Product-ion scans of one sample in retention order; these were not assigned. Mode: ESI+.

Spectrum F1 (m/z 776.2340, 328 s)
223.064 6
266.999 7
281.051 16
297.082 6
341.017 14
355.070 38
371.102 37
389.112 3
429.088 19
445.121 19
503.109 14
519.137 5
741.199 14
776.233 100

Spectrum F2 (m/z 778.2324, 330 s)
281.051 8
343.018 5
355.070 15
356.078 7
357.069 13
371.105 15
373.099 11
429.092 7
430.088 8
431.092 8
447.124 7
505.106 9
743.203 11
778.234 100

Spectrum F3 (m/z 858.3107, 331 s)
100.114 15
613.503 3
685.037 4
858.306 100

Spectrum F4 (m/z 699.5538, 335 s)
59.062 8
59.067 1
579.519 6
601.508 19
682.428 12
699.552 100

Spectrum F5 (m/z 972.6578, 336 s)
100.112 3
327.290 3
613.520 29
653.516 1
911.497 7
912.500 66
913.494 7
934.460 1
972.656 100

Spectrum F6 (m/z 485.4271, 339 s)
59.063 27
172.986 5
215.027 22
485.433 100

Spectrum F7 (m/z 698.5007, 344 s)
105.067 6
119.081 2
197.083 2
332.917 3
413.328 9
569.300 4
653.464 12
681.429 32
681.502 16
698.503 100

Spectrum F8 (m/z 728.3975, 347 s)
128.955 3
325.239 2
327.261 10
353.272 3
355.282 20
539.223 41
567.259 34
650.306 5
668.288 5
726.077 2
728.401 100

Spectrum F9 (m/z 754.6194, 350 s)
74.099 7
83.084 2
100.112 12
101.112 3
535.402 1
549.350 3
754.616 100

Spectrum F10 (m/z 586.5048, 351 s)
88.077 49
88.113 100

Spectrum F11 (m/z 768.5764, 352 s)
88.110 3
279.085 10
279.100 5
644.707 22
646.337 15
768.582 100

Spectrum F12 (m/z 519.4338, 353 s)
57.069 11
72.088 13
330.261 27
356.287 57
358.297 100

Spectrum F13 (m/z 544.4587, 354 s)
100.109 2
227.011 2
509.328 10
544.451 100

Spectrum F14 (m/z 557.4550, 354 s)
59.064 23
167.150 1
371.225 4
453.150 1
497.278 1
557.448 100

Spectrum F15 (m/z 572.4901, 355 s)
74.097 45
74.102 68
413.259 27
414.263 100
473.369 29
521.297 60

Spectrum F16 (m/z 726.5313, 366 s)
119.084 21
129.059 1
135.088 4
681.475 60
726.530 100

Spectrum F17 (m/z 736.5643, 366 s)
294.282 2
516.512 11
534.535 12
611.251 1
696.515 2
707.025 2
736.563 100

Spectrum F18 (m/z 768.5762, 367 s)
88.073 8
88.112 22
100.115 11
184.073 12
680.492 54
739.571 100
739.609 16

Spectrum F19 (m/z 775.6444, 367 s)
184.073 24
699.581 1
717.591 100
775.646 12

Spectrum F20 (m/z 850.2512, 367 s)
223.063 2
266.999 5
281.051 12
297.081 3
341.019 13
355.071 38
371.102 27
429.092 16
445.121 18
503.107 7
519.138 4
577.121 2
815.216 13
850.249 100

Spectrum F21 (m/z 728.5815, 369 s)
184.075 26
516.503 2
534.524 6
556.502 30
556.521 8
680.498 49
680.518 5
717.591 100
718.573 2
718.602 8
728.583 51

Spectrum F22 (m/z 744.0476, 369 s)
294.273 5
294.286 3
360.982 1
477.298 18
516.507 13
532.279 5
534.520 1
559.536 6
683.497 2
744.056 100

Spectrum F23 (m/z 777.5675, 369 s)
184.074 14
185.076 7
458.238 5
556.509 5
680.517 5
696.466 5
717.588 2
718.569 9
718.595 20
719.599 100
719.754 1
739.584 23
747.549 12
777.563 28

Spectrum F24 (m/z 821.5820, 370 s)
104.119 2
521.299 3
556.493 4
556.515 6
680.497 30
680.517 4
680.531 1
739.573 100
739.607 17
739.630 2
821.574 73

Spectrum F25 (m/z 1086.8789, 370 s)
184.073 17
556.509 5
680.503 13
680.527 3
699.584 2
717.592 100
718.597 4
739.575 58
740.583 4
740.598 1
1086.875 57

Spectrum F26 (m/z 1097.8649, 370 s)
556.507 5
680.500 18
731.609 2
739.574 100
740.571 1
1097.862 46

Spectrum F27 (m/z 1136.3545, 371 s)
86.098 1
458.244 2
556.507 3
680.471 2
680.515 11
681.487 4
717.601 6
739.572 55
740.578 30
1076.802 3
1106.331 5
1106.359 11
1106.870 2
1136.363 100

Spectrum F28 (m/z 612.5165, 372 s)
100.114 12
445.312 3
513.206 1
612.520 100

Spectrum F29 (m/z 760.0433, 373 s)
184.073 10
235.242 1
253.251 2
516.529 3
532.228 2
534.526 3
579.537 62
580.534 1
581.416 1
670.435 1
715.487 1
716.524 7
739.573 1
760.045 100

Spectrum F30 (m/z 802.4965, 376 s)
223.970 3
389.175 1
445.203 20
463.200 1
463.219 1
532.234 27
579.540 3
668.165 1
715.460 54
749.468 1
802.495 100

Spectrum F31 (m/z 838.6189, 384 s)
88.077 3
88.114 2
100.113 1
327.293 1
579.536 37
838.625 100

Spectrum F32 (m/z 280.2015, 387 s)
98.977 100
99.974 7
113.059 7
149.030 30
150.030 21
154.055 13
158.995 42
159.030 9
159.994 18
160.003 27
160.038 18
201.043 30
201.052 10
202.050 73

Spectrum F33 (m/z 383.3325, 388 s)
57.067 1
88.117 4
130.934 8
322.986 10
383.328 100

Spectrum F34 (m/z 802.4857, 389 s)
136.942 1
223.975 2
389.181 3
445.206 30
532.236 43
579.540 4
715.457 59
749.462 3
802.486 100

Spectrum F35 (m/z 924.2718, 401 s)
223.065 2
267.000 3
281.051 7
297.081 1
341.018 9
355.069 28
371.101 25
429.087 23
445.118 15
503.105 3
519.141 2
651.136 2
889.233 13
924.269 100

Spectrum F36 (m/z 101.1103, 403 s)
55.057 13
55.891 1
56.060 20
56.085 1
59.063 26
60.054 1
83.087 3
84.091 25
101.112 100

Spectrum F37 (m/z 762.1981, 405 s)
223.066 7
225.064 6
267.005 6
282.051 5
283.054 9
343.009 7
355.071 18
356.071 11
357.075 21
371.100 17
372.106 8
373.099 24
431.081 9
762.203 100

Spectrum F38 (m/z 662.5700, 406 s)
100.116 100
309.281 48

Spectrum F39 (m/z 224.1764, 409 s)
122.035 13
122.948 8
138.977 4
150.025 14
163.966 46
165.052 29
167.989 5
182.127 15
224.178 100

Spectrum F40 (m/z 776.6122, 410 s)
100.113 4
309.218 1
356.976 1
445.206 16
446.206 14
463.206 3
579.547 3
591.339 3
715.465 12
716.466 100
776.617 81

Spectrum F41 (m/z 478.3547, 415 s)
88.078 20
88.113 100

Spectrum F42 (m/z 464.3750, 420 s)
74.098 34
88.111 5
343.012 13
343.946 10
429.094 8
431.107 26
447.103 28
464.368 100

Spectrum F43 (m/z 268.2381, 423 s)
59.052 21
108.079 10
126.088 19
143.155 100
149.025 52
152.111 16
168.068 4
209.161 38
251.145 20
251.193 15
268.241 93

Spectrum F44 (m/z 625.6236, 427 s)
74.098 14
264.269 32
264.282 11
516.511 13
534.524 60
538.547 5
552.534 14
625.632 100

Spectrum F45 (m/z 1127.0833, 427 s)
574.516 100
575.520 97

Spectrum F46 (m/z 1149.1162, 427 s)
264.265 4
516.514 3
532.844 1
534.521 100
552.535 70
574.520 5
575.520 3
597.594 11
1104.032 3
1104.068 7
1104.113 3
1149.115 9

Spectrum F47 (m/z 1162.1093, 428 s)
59.064 2
492.352 1
552.541 1
610.587 100
781.584 1
1162.117 10

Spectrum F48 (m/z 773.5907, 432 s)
86.095 2
146.985 3
184.074 24
472.272 2
492.346 3
492.365 2
579.528 9
601.515 8
725.507 19
730.437 3
762.602 100
762.655 3
763.601 8
773.590 19

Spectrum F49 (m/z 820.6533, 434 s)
184.074 12
579.536 4
580.539 15
720.560 2
721.559 12
758.507 1
760.510 4
762.602 100
820.653 22

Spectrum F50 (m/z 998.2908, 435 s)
147.069 1
281.051 8
341.022 1
355.069 15
371.090 4
371.104 11
429.084 13
445.107 3
445.130 7
503.096 2
503.111 7
519.145 2
963.261 15
998.290 100

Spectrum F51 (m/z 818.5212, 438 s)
327.285 1
432.215 1
432.232 1
445.207 6
488.251 2
506.266 2
715.464 16
758.503 100
818.518 34

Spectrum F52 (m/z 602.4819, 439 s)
70.076 3
88.076 78
88.113 100
100.114 12

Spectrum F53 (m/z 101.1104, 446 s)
54.041 1
55.057 19
56.060 35
59.062 32
83.087 4
84.090 38
101.110 100

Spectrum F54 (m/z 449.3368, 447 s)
59.063 52
100.111 1
327.030 3
389.044 5
432.312 4
449.340 100

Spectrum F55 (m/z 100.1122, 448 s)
53.042 4
54.891 1
55.058 100
83.088 78
100.114 76

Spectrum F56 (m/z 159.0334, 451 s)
54.988 18
71.964 3
98.976 100

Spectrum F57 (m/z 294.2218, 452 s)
88.115 4
98.980 4
113.953 33
131.957 20
132.953 5
161.094 100
173.966 51
174.006 37
174.024 17
193.096 18
221.119 38
234.060 33
277.181 28
294.225 61

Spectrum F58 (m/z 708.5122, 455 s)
327.080 1
383.143 1
439.202 5
495.265 25
551.327 27
607.389 38
663.452 68
708.509 100

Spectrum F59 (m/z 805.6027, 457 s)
143.121 2
143.155 100
685.502 6
743.433 1
743.465 20
745.458 17
745.483 5
745.522 23
805.602 72

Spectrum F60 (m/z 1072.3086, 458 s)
266.998 2
281.051 4
297.085 1
341.019 4
355.071 14
371.102 15
415.034 1
429.091 10
445.124 9
503.106 5
519.140 2
577.124 2
1037.282 11
1072.312 100

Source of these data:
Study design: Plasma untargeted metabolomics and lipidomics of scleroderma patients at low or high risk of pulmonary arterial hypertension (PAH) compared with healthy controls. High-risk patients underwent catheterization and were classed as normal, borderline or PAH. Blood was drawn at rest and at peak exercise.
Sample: method: reversed-phase LC-MS, positive mode, QTOF; run type: standard; material: lipid standards
Dataset: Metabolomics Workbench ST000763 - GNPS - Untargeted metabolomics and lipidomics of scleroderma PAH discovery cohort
